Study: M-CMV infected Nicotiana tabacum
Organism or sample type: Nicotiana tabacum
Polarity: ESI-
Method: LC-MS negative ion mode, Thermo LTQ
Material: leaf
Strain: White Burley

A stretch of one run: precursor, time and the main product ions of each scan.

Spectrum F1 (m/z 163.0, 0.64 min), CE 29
[61.8,730], [117.7,775], [118.8,37], [162.8,999]

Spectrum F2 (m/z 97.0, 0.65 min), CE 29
[52.7,27], [96.8,999]

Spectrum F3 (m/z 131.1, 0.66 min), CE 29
[112.9,246], [113.9,11], [130.8,999]

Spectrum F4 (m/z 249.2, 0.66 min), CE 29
[144.9,999], [146.3,263], [146.9,784], [148.7,110], [151.6,52], [174.9,48], [184.9,65], [186.8,327],
[204.6,153], [206.1,66], [216.1,58], [229.6,100], [230.2,104], [231.0,106]

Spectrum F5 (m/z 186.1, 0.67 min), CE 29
[90.8,167], [91.9,243], [93.0,251], [115.8,127], [117.0,130], [121.9,127], [122.8,146], [123.8,639],
[146.9,492], [148.1,485], [149.0,132], [165.8,288], [166.9,999], [167.9,661]

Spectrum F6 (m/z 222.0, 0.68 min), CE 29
[123.2,21], [123.9,90], [145.0,73], [161.9,28], [166.0,27], [166.9,57], [168.1,33], [184.2,35],
[185.5,851], [186.1,999], [203.0,27], [204.0,25]

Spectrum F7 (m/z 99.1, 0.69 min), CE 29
[54.8,18], [98.7,999]

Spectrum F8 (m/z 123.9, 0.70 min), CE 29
[61.7,999], [79.6,738], [103.9,31], [104.8,66], [123.9,66]

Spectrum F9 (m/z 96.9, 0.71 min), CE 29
[52.7,14], [96.9,999]

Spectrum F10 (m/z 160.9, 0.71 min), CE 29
[113.0,20], [116.7,999], [160.9,24]

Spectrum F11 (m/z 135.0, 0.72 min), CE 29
[74.8,48], [88.7,72], [90.8,999], [115.8,44], [116.9,157], [134.8,934]

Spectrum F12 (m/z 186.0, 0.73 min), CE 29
[90.9,95], [91.8,124], [115.8,69], [121.9,82], [122.9,83], [123.9,213], [140.9,79], [147.0,241],
[147.9,208], [149.0,71], [165.9,206], [166.9,575], [167.9,999], [169.0,164]

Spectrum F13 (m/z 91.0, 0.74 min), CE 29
[70.8,14], [88.8,24], [90.8,999]

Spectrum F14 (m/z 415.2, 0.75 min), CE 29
[124.9,155], [130.9,97], [142.8,371], [148.9,69], [160.9,338], [178.8,977], [220.9,207], [234.9,999],
[253.1,715], [262.9,250], [287.2,320], [305.0,530], [323.0,241], [397.2,244]

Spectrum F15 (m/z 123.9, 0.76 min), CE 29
[61.8,999], [79.6,714], [123.9,792]

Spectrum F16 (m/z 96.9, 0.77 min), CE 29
[52.8,18], [96.7,999]

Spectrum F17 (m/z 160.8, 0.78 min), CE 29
[116.7,999], [129.8,76], [141.8,27]

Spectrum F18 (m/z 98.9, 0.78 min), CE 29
[54.7,29], [98.7,999]

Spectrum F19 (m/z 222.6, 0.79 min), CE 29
[121.9,211], [159.8,374], [160.7,23], [162.9,28], [166.9,32], [177.1,23], [178.1,247], [178.8,999],
[186.1,131], [199.9,35], [205.0,84], [208.9,75], [209.9,46], [223.0,227]

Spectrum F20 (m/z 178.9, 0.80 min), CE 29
[86.8,28], [88.7,121], [112.9,32], [118.9,105], [130.8,44], [134.8,999], [142.9,192], [148.8,36],
[160.9,345]

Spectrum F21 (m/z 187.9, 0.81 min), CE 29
[141.8,999], [143.9,175], [169.9,75]

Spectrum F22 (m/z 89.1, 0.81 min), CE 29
[87.8,111], [88.8,999]

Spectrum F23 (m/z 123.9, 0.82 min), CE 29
[61.6,999], [78.9,72], [79.7,672], [123.8,420]

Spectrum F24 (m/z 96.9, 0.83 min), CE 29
[52.8,16], [96.8,999]

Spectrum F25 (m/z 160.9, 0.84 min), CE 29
[116.7,999]

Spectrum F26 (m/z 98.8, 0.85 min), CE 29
[54.7,29], [98.7,999]

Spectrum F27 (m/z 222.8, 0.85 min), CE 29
[121.8,32], [176.9,28], [178.1,111], [178.7,999], [199.8,29], [205.0,57], [208.9,66], [222.8,111]

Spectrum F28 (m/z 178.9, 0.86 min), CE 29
[88.9,76], [112.9,26], [118.9,73], [130.9,33], [134.8,999], [142.8,141], [148.9,24], [160.9,181]

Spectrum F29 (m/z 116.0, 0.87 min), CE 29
[62.0,1], [71.9,1], [86.0,1], [86.9,1], [103.1,1], [115.8,999]

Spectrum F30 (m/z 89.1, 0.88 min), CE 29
[88.0,182], [88.8,999]
